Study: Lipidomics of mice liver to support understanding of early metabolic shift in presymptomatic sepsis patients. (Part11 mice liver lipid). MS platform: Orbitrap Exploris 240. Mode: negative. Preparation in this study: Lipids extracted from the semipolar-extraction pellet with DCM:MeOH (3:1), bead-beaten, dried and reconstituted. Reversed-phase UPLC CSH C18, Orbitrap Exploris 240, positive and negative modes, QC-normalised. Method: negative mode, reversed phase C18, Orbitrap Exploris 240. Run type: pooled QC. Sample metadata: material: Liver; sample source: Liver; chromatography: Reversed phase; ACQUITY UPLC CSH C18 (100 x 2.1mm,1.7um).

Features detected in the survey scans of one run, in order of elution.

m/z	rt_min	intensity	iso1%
1207.732	21.02	7.6e4	-
1200.713	21.02	7.5e4	-
718.854	21.03	4.9e5	22
854.829	21.03	3.8e5	34
944.809	21.03	3.5e5	-
730.823	21.03	2.8e5	-
798.808	21.03	2.6e5	49
400.909	21.03	2.3e5	-
934.783	21.03	2.2e5	-
1012.796	21.03	1.9e5	58
824.808	21.03	1.9e5	60
1058.791	21.03	1.9e5	-
332.922	21.03	1.7e5	-
203.074	21.03	1.5e5	-
688.833	21.03	1.5e5	-
756.822	21.03	1.4e5	78
201.071	21.03	1.4e5	-
1070.761	21.03	1.4e5	-
844.804	21.03	1.3e5	48
1138.748	21.03	1.3e5	-
1126.778	21.03	1.2e5	-
1210.736	21.03	1.1e5	-
1142.756	21.03	1.1e5	-
1048.762	21.03	1.1e5	-
940.794	21.03	1.0e5	-
810.837	21.03	9.9e4	-
847.810	21.03	9.4e4	-
614.896	21.03	8.4e4	-
900.823	21.03	7.6e4	-
310.931	21.04	3.5e5	-
866.797	21.04	2.5e5	-
734.828	21.04	2.4e5	-
990.803	21.04	2.1e5	38
598.855	21.04	1.8e5	-
802.816	21.04	1.8e5	43
296.951	21.04	1.7e5	-
1006.781	21.04	1.7e5	-
938.791	21.04	1.6e5	-
776.816	21.04	1.4e5	-
892.796	21.04	1.4e5	85
